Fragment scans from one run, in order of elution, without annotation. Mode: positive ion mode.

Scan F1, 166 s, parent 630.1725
85.0254 [6]
129.0524 [11]
147.0639 [8]
153.0172 [15]
177.0543 [14]
303.0873 [100]
304.0923 [17]
345.0974 [10]
377.0587 [9]
395.0624 [6]
431.1322 [6]
449.1476 [28]
450.1505 [7]
465.1404 [18]
476.1161 [29]
477.1237 [7]
611.1979 [7]
630.1704 [14]

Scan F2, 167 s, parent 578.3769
89.0558 [28]
133.0842 [25]
145.0486 [11]
145.1019 [11]
147.1042 [13]
183.0985 [11]
206.0472 [13]
223.1557 [16]
271.0617 [47]
272.0605 [10]
279.1808 [14]
433.1189 [15]
496.2073 [11]
561.3478 [90]
562.2319 [13]
562.3572 [31]
563.2189 [11]
578.3682 [100]

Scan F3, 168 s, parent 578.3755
87.0368 [2]
89.0547 [12]
103.0719 [13]
133.0830 [14]
134.0836 [4]
147.0979 [13]
148.1062 [2]
177.1118 [7]
191.1290 [4]
206.0411 [4]
221.1344 [4]
271.0612 [4]
386.2491 [2]
397.2463 [2]
561.3446 [33]
562.3615 [11]
563.3506 [5]
578.3769 [100]

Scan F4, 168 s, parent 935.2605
145.0519 [8]
258.0499 [7]
286.0468 [14]
293.0370 [9]
301.0722 [100]
301.1219 [7]
302.0714 [21]
317.0663 [11]
357.0178 [8]
375.0423 [8]
393.0458 [21]
394.0463 [10]
397.0453 [8]
463.1272 [29]
501.0646 [8]
609.1746 [17]
665.1453 [20]
668.1596 [9]

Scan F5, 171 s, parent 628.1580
109.0618 [65]
109.0980 [55]
153.1278 [51]
169.1250 [63]
201.1650 [47]
207.0709 [48]
219.1013 [64]
249.0612 [66]
287.2376 [83]
301.0739 [92]
303.0891 [100]
304.0934 [61]
305.2438 [56]
317.0687 [63]
323.2570 [71]
341.2719 [71]
465.1411 [48]
625.3541 [79]

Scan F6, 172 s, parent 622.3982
89.0554 [20]
123.1155 [12]
127.0399 [15]
133.0828 [11]
145.0483 [13]
151.1084 [10]
187.0614 [12]
197.1131 [11]
283.1683 [12]
302.0430 [16]
317.0676 [100]
318.0711 [24]
321.2452 [21]
323.2540 [11]
359.2873 [13]
605.3819 [29]
620.2794 [13]
622.3929 [90]

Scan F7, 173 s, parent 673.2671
93.0652 [4]
121.0891 [4]
123.0387 [3]
127.0504 [3]
147.0391 [6]
175.0372 [4]
177.1120 [4]
181.1227 [4]
207.0671 [16]
261.1229 [3]
329.1041 [5]
353.0221 [6]
376.0887 [4]
421.1858 [4]
456.0856 [4]
553.2017 [4]
671.2255 [3]
673.2685 [100]

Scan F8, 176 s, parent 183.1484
85.0605 [13]
102.0828 [5]
108.9559 [6]
124.9490 [7]
131.9668 [6]
141.9386 [8]
141.9544 [6]
156.1361 [100]
158.9702 [8]
159.9668 [12]
183.1478 [40]

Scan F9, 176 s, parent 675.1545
127.1095 [4]
177.0531 [4]
179.1379 [5]
249.1133 [5]
329.0842 [17]
332.0534 [7]
333.0675 [4]
347.0721 [15]
349.1186 [10]
353.0239 [6]
354.0348 [5]
369.0621 [7]
370.0648 [4]
607.0817 [6]
671.3815 [11]
672.3998 [7]
673.2928 [8]
675.1550 [100]

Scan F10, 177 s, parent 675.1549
127.0231 [7]
242.1497 [8]
245.1164 [9]
329.0838 [14]
330.0964 [7]
332.0591 [7]
347.0797 [17]
349.1295 [39]
353.0264 [14]
354.0291 [9]
368.0514 [9]
369.0543 [8]
509.1477 [7]
671.3882 [19]
672.3806 [39]
673.2662 [20]
673.3902 [8]
675.1579 [100]

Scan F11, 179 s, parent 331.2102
89.0553 [1]
137.0706 [1]
144.9755 [1]
158.9977 [1]
160.0498 [1]
167.0999 [1]
188.0012 [1]
193.0869 [2]
196.0836 [2]
207.0666 [1]
245.0821 [1]
265.0491 [1]
280.1542 [2]
293.0274 [1]
301.1357 [1]
317.0638 [4]
329.1916 [16]
331.2110 [100]

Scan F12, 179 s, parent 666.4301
133.0832 [15]
147.0419 [18]
177.0527 [25]
207.0616 [13]
242.1766 [13]
287.1078 [13]
355.1263 [18]
362.0965 [15]
435.1865 [14]
448.1890 [20]
580.7617 [17]
615.2691 [15]
628.2614 [19]
649.4029 [32]
650.4031 [14]
663.2050 [13]
663.3010 [18]
666.4346 [100]

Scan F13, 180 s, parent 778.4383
133.0900 [6]
143.0707 [7]
171.1187 [6]
177.0551 [14]
185.1006 [6]
244.1088 [11]
261.0928 [6]
298.1665 [11]
299.1199 [6]
334.1958 [11]
347.0871 [8]
372.2794 [7]
413.0041 [8]
572.0820 [6]
775.1883 [6]
775.3105 [6]
775.3788 [8]
778.4357 [100]

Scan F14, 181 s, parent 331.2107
171.0392 [1]
313.1219 [1]
317.0691 [1]
329.1950 [31]
331.2105 [100]

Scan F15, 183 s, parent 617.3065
121.0962 [18]
128.0382 [10]
145.0266 [9]
149.1372 [10]
160.0767 [12]
161.0951 [13]
162.0325 [10]
167.0621 [9]
169.0692 [10]
185.1003 [11]
207.0620 [16]
236.0760 [9]
238.0841 [10]
413.1973 [13]
435.1129 [9]
439.1824 [10]
440.1272 [11]
617.3058 [100]

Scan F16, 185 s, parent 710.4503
89.0557 [35]
133.0823 [27]
149.0960 [21]
207.0655 [24]
229.1444 [23]
269.1741 [21]
349.2345 [30]
351.1212 [21]
367.2550 [41]
391.1061 [48]
554.2522 [46]
693.4254 [21]
694.4314 [31]
707.2539 [30]
707.3049 [25]
707.3651 [21]
708.2964 [23]
710.4516 [100]

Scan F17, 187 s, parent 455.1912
105.0155 [4]
121.0976 [5]
127.0415 [4]
149.0935 [4]
169.0350 [4]
207.1354 [4]
209.1495 [4]
214.1378 [4]
275.0474 [3]
309.1507 [4]
351.0437 [3]
351.1457 [6]
365.1660 [4]
369.1536 [61]
370.1539 [17]
371.1624 [4]
382.1620 [3]
455.1913 [100]

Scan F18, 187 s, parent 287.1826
115.0488 [8]
147.1171 [11]
148.0455 [8]
149.0992 [12]
165.0524 [7]
175.1501 [12]
183.0294 [8]
185.0255 [6]
219.0217 [10]
233.0945 [13]
235.1302 [9]
243.1516 [10]
267.1588 [12]
285.1803 [12]
287.1833 [100]

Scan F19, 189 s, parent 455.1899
97.0255 [8]
109.0604 [10]
118.0580 [10]
133.0848 [8]
145.0863 [12]
150.0989 [11]
163.1474 [8]
209.1546 [9]
218.1956 [9]
293.0514 [9]
293.1636 [14]
369.1456 [30]
388.6922 [8]
411.2568 [13]
418.3147 [10]
452.7794 [9]
453.2131 [9]
455.1909 [100]

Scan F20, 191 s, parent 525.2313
187.1459 [10]
207.0679 [13]
271.0169 [10]
275.0952 [12]
289.0531 [25]
289.1216 [9]
290.0590 [13]
292.2725 [18]
329.1094 [10]
344.7452 [9]
361.0391 [9]
401.7195 [12]
454.4869 [10]
464.2369 [11]
507.2102 [13]
523.2149 [16]
523.2857 [10]
525.2325 [100]

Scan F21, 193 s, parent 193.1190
87.0779 [12]
88.9296 [14]
115.9627 [12]
127.0007 [6]
127.0700 [8]
135.0408 [17]
137.0500 [7]
150.0125 [10]
150.9626 [8]
158.9920 [7]
163.0523 [13]
164.9769 [11]
168.9499 [7]
175.1228 [6]
193.1153 [100]

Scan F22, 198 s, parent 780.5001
133.0859 [32]
134.0885 [27]
148.0780 [21]
175.1447 [20]
177.0535 [29]
177.1082 [24]
177.1733 [29]
217.2005 [21]
340.1281 [25]
369.1085 [22]
514.3743 [27]
583.4153 [32]
584.4055 [29]
601.4074 [84]
625.2380 [28]
777.3623 [25]
778.3436 [34]
780.4955 [100]

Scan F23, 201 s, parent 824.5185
89.0592 [100]
95.0809 [37]
133.0823 [80]
167.0729 [29]
177.0540 [28]
195.0643 [29]
215.1142 [39]
310.1917 [30]
333.1716 [29]
415.2661 [29]
449.1422 [29]
455.1586 [36]
498.1900 [31]
539.3694 [38]
627.4291 [60]
645.4393 [34]
783.4614 [29]
790.3005 [29]

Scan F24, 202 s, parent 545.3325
103.0374 [9]
135.1189 [10]
151.0336 [8]
167.0791 [8]
177.0518 [11]
187.0677 [15]
199.0959 [9]
205.1211 [10]
235.1779 [14]
330.6573 [8]
364.2502 [9]
367.2442 [14]
460.7357 [8]
498.9902 [15]
537.2385 [9]
543.2542 [18]
543.3167 [88]
545.3289 [100]

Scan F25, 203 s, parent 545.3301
120.0883 [9]
127.0507 [10]
131.0878 [8]
222.0380 [9]
251.1300 [11]
295.1514 [9]
311.1635 [9]
331.1287 [12]
363.2613 [13]
365.2639 [15]
383.2897 [10]
385.2399 [9]
468.2524 [8]
507.5037 [14]
537.1940 [11]
542.2640 [8]
543.3264 [35]
545.3351 [100]

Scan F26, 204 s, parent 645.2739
174.0500 [3]
208.0963 [2]
210.0985 [2]
227.0706 [2]
250.1042 [3]
282.1832 [5]
283.1816 [2]
321.1640 [3]
331.1121 [2]
483.2249 [13]
484.2213 [3]
523.1244 [2]
617.2844 [2]
641.2629 [2]
642.2729 [3]
643.2662 [2]
643.3018 [2]
645.2723 [100]

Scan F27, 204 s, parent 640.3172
83.0447 [4]
119.0839 [5]
127.0364 [5]
147.1108 [4]
161.1314 [4]
166.0720 [4]
208.1424 [4]
281.1753 [100]
282.1825 [17]
299.1846 [10]
316.0543 [15]
331.0811 [34]
331.1253 [5]
332.0876 [16]
337.2413 [6]
483.2222 [12]
637.1686 [11]
638.1870 [4]

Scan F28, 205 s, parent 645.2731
147.1079 [2]
153.1024 [2]
175.0411 [3]
191.1407 [4]
207.0628 [5]
209.1324 [2]
281.1692 [2]
282.1804 [4]
303.1333 [2]
331.1230 [3]
483.2219 [11]
484.2381 [4]
526.2169 [4]
599.2446 [4]
627.2331 [2]
642.2926 [4]
643.3071 [3]
645.2736 [100]

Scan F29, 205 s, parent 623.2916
101.0205 [3]
101.0555 [3]
131.0717 [3]
145.0460 [4]
145.1119 [3]
147.1187 [7]
149.0760 [3]
163.0603 [5]
207.0577 [4]
207.1362 [11]
281.1754 [100]
282.1806 [39]
285.9554 [4]
299.1823 [3]
316.1246 [3]
319.2252 [3]
443.2249 [3]
621.3094 [3]

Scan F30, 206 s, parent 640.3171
107.0821 [9]
119.0806 [7]
123.0597 [6]
127.1094 [6]
151.0721 [7]
189.1270 [7]
207.0637 [31]
207.1394 [8]
208.0617 [10]
281.1746 [100]
282.1809 [16]
301.0295 [7]
316.0577 [13]
331.0823 [35]
461.2376 [11]
483.2197 [9]
637.1677 [18]
638.1888 [14]

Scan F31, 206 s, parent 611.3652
109.0992 [13]
135.1140 [10]
137.1298 [14]
149.1268 [17]
153.1254 [9]
171.1343 [9]
207.0640 [18]
289.2503 [12]
291.2720 [46]
292.2729 [12]
297.2801 [12]
303.0896 [12]
307.2644 [24]
308.2701 [16]
309.2779 [49]
325.2758 [13]
327.2905 [100]
345.2976 [23]

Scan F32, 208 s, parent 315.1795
112.9894 [6]
135.0627 [5]
145.0470 [5]
163.1105 [5]
175.0982 [6]
178.0684 [7]
185.1294 [5]
217.1188 [4]
306.1387 [7]
309.1313 [10]
315.1813 [100]

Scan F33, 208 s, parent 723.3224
155.0816 [17]
166.0851 [16]
185.1153 [8]
285.1418 [13]
293.0913 [11]
295.0976 [8]
313.1168 [7]
355.1270 [8]
381.1485 [8]
454.2020 [8]
506.2167 [10]
534.2222 [79]
535.2271 [11]
566.2524 [100]
567.2640 [45]
568.2343 [8]
711.6790 [8]
721.4483 [9]

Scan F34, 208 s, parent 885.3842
120.0761 [4]
146.0582 [12]
157.0966 [9]
162.0535 [4]
217.1352 [3]
225.0954 [3]
250.1392 [5]
286.1024 [4]
306.0822 [3]
312.1311 [4]
317.0668 [4]
330.1485 [13]
385.1805 [5]
519.2070 [5]
523.1937 [3]
585.2983 [3]
606.2438 [5]
885.3774 [100]

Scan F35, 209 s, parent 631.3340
135.1156 [13]
147.1016 [14]
161.0958 [13]
209.1987 [13]
223.1952 [12]
301.1504 [14]
310.1522 [14]
311.1038 [12]
324.1987 [12]
333.2132 [14]
365.2702 [14]
366.2637 [13]
383.2903 [13]
429.1774 [13]
587.3480 [16]
604.7883 [14]
629.3074 [14]
631.3313 [100]

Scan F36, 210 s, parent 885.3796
133.0852 [15]
145.0610 [18]
160.0787 [12]
177.1093 [12]
185.0924 [12]
204.0710 [13]
260.1026 [19]
286.1031 [19]
296.1172 [12]
330.1454 [13]
364.4411 [13]
498.3170 [16]
546.3193 [12]
729.3009 [16]
759.2338 [15]
868.3567 [13]
882.5158 [13]
885.3724 [100]

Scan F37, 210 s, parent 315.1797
86.0309 [12]
98.9697 [7]
105.0254 [7]
114.1392 [12]
169.1537 [13]
181.0385 [9]
197.0629 [18]
202.0959 [6]
207.0100 [7]
255.1600 [15]
258.0756 [8]
279.0857 [10]
283.1517 [12]
300.1053 [5]
313.1075 [7]
313.1539 [10]
315.1808 [100]

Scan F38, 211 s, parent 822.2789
93.0674 [27]
125.0936 [16]
133.0807 [15]
149.1276 [16]
153.0141 [30]
153.0523 [15]
166.0866 [22]
179.0353 [31]
195.0640 [36]
217.0502 [23]
251.1148 [18]
497.1450 [100]
540.1577 [17]
557.3812 [20]
627.4276 [27]
633.1783 [17]
641.1784 [17]
819.1935 [16]

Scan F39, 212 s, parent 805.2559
147.0634 [14]
149.0603 [30]
149.0944 [16]
153.0167 [30]
153.0561 [18]
177.0552 [17]
179.0327 [36]
195.0306 [15]
195.0666 [29]
207.0637 [15]
252.0784 [18]
283.0660 [17]
311.0860 [33]
451.1422 [15]
479.1416 [20]
497.1507 [100]
498.1453 [69]
626.1912 [17]

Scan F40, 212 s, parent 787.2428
83.0446 [13]
85.0236 [37]
129.0539 [16]
153.0162 [41]
165.0964 [12]
175.0456 [12]
207.0634 [14]
207.1383 [12]
209.0572 [19]
252.0736 [15]
279.0620 [44]
283.0876 [14]
311.0915 [100]
312.0939 [33]
479.1287 [37]
480.1301 [20]
641.1826 [22]
785.4478 [23]

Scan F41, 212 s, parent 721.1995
117.0331 [2]
130.0648 [3]
133.1006 [5]
147.0386 [5]
175.0369 [31]
207.0648 [100]
208.0682 [12]
209.0748 [3]
303.0612 [3]
316.0586 [6]
398.1572 [2]
413.1330 [3]
447.1358 [3]
557.2195 [3]
571.0582 [3]
575.1833 [6]
638.2442 [2]
718.3846 [3]

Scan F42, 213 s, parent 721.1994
119.0459 [10]
125.0550 [3]
147.0418 [14]
148.0424 [3]
149.0955 [3]
175.0382 [28]
179.0673 [4]
207.0657 [100]
208.0694 [16]
209.0651 [3]
299.0503 [2]
316.0599 [7]
413.1205 [4]
575.1703 [4]

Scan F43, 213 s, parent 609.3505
109.0941 [16]
123.1128 [25]
135.1105 [14]
139.1115 [14]
142.0560 [13]
151.1530 [16]
207.0629 [27]
277.2595 [14]
289.2530 [61]
303.0798 [16]
307.2639 [100]
308.2590 [17]
323.2557 [20]
325.2758 [45]
343.2818 [36]
361.1049 [14]
463.1299 [20]
609.3463 [13]

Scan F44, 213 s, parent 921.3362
229.9248 [49]
234.9624 [34]
245.9423 [62]
247.9319 [96]
248.9196 [45]
250.9169 [38]
265.9455 [34]
303.0827 [32]
315.0863 [42]
319.9301 [58]
321.9334 [44]
341.9346 [35]
565.9637 [73]
677.9738 [56]
789.9976 [100]
917.4613 [41]
917.5254 [70]
919.2906 [42]

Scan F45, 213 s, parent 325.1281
97.0570 [9]
107.0816 [7]
115.0566 [8]
119.0418 [9]
123.1129 [7]
158.9946 [7]
182.0926 [6]
185.1182 [11]
191.1147 [13]
202.9844 [9]
214.1297 [6]
233.0321 [7]
233.2256 [6]
235.0590 [9]
242.1279 [10]
257.1064 [8]
293.1483 [9]
325.1267 [100]

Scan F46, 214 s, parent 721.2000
119.0374 [3]
147.0409 [9]
149.0911 [3]
150.0922 [2]
175.0384 [23]
176.0454 [3]
179.0658 [5]
207.0656 [100]
208.0673 [19]
287.0568 [2]
315.0595 [3]
316.0591 [4]
413.0916 [2]
415.1385 [3]

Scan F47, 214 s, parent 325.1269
85.0232 [5]
121.0957 [8]
146.0537 [5]
173.0091 [5]
191.1151 [9]
193.1346 [5]
204.0629 [10]
211.1037 [5]
244.9966 [6]
248.1439 [6]
253.1302 [5]
254.1382 [7]
279.1154 [6]
292.1540 [5]
300.1374 [9]
315.1464 [14]
323.1587 [5]
325.1277 [100]

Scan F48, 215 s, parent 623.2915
79.0480 [4]
93.0605 [5]
97.0627 [5]
123.1136 [4]
147.1153 [6]
149.0937 [4]
167.1014 [5]
171.1141 [13]
189.1208 [4]
207.1030 [4]
207.1402 [20]
281.1756 [100]
282.1790 [14]
299.1855 [35]
305.2472 [13]
307.2639 [8]
376.6620 [4]
620.2742 [4]

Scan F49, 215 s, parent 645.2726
151.0949 [5]
151.1381 [4]
156.0258 [5]
159.0677 [4]
181.0436 [4]
215.1159 [5]
243.1098 [9]
285.1280 [11]
286.1279 [8]
303.1364 [14]
321.1673 [4]
465.6508 [5]
483.2167 [8]
581.2862 [5]
601.2972 [5]
625.2923 [5]
643.2521 [5]
645.2731 [100]

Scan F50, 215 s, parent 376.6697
195.0802 [3]
238.0316 [3]
252.0667 [4]
260.1214 [4]
282.1171 [4]
284.1414 [4]
320.1233 [5]
331.6662 [5]
340.6580 [10]
341.1549 [9]
353.6678 [5]
354.6555 [25]
355.1150 [4]
355.1617 [14]
355.6637 [4]
362.6759 [7]
367.6659 [5]
376.6685 [100]

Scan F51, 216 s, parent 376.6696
93.0669 [4]
107.0438 [5]
168.0936 [4]
202.0972 [4]
238.0675 [4]
256.1009 [5]
258.1165 [4]
268.0607 [5]
306.1253 [5]
326.1478 [7]
335.1489 [7]
340.6548 [8]
341.1575 [5]
353.6763 [8]
354.6554 [52]
355.1559 [35]
367.6588 [6]
376.6706 [100]

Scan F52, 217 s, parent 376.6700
124.0749 [9]
138.0199 [9]
193.0824 [7]
273.0782 [11]
295.1358 [9]
305.0937 [7]
305.1460 [8]
306.0933 [7]
327.1417 [7]
333.1360 [8]
335.1027 [7]
340.6508 [12]
341.1803 [8]
354.6556 [66]
355.1558 [26]
355.6740 [10]
356.1653 [8]
376.6678 [100]

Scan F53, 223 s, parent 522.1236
89.0578 [7]
119.0949 [4]
121.0956 [4]
151.1158 [4]
151.1461 [7]
152.0631 [4]
152.1412 [4]
219.1752 [6]
231.0411 [8]
256.0561 [5]
274.0710 [100]
275.0764 [16]
340.2063 [4]
348.7404 [5]
424.2816 [5]
452.0788 [5]
478.1490 [4]
522.1230 [51]

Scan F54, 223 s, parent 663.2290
121.0990 [44]
122.1034 [6]
127.0341 [9]
131.0827 [8]
149.0940 [100]
150.0978 [13]
167.1065 [8]
174.9718 [7]
175.0392 [8]
185.0626 [6]
217.0452 [17]
245.0409 [7]
293.0550 [7]
311.1557 [11]
351.0724 [7]
353.0886 [14]
361.0869 [11]
661.3275 [7]

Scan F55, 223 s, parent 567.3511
123.1196 [13]
163.0323 [14]
199.1397 [12]
224.1015 [23]
242.1153 [20]
250.0678 [13]
318.1009 [51]
327.1984 [27]
328.2163 [19]
355.1943 [29]
356.1959 [15]
385.2057 [15]
426.2818 [14]
454.2871 [12]
564.3516 [13]
565.1898 [14]
565.3260 [13]
567.3494 [100]

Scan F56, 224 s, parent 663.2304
93.0656 [18]
121.0969 [27]
149.0929 [100]
150.0973 [14]
177.0562 [5]
177.1137 [6]
217.0469 [8]
229.0562 [5]
283.1193 [4]
293.0578 [5]
311.1332 [5]
345.2788 [7]
346.0753 [4]
353.0850 [6]
361.0947 [7]
371.0987 [6]
503.1433 [5]
557.6928 [6]

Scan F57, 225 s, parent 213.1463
125.9817 [5]
133.0846 [6]
135.0974 [8]
157.1144 [12]
177.1338 [6]
195.1084 [11]
213.1453 [100]

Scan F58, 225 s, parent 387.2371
117.0897 [2]
124.0724 [1]
145.0975 [2]
164.9805 [2]
171.0885 [1]
177.0550 [3]
218.1721 [1]
219.0098 [2]
226.1403 [1]
247.2119 [1]
252.1334 [1]
270.0849 [1]
277.0882 [1]
301.0663 [2]
327.1123 [1]
353.1182 [1]
368.2879 [1]
387.2369 [100]

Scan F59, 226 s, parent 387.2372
81.0555 [2]
149.1287 [2]
207.0711 [3]
214.9048 [3]
215.1054 [2]
219.0175 [2]
228.1031 [2]
269.1350 [2]
297.0661 [2]
319.1087 [4]
324.0685 [3]
352.1229 [2]
359.2136 [2]
368.0702 [3]
369.2018 [2]
383.2857 [2]
385.2918 [2]
387.2381 [100]

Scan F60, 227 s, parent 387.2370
81.0673 [7]
161.0596 [5]
171.0410 [6]
181.0528 [8]
210.0366 [8]
227.1378 [5]
229.1462 [5]
235.1262 [6]
237.0807 [7]
260.0894 [6]
264.1284 [6]
267.0603 [9]
275.2007 [8]
319.1892 [8]
330.1598 [6]
343.0667 [6]
377.0789 [6]
387.2397 [100]

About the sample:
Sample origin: Citrus sinensis
Acquired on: maXis 4G
Material: leaf
Extract: ethanol (100%)
Dataset: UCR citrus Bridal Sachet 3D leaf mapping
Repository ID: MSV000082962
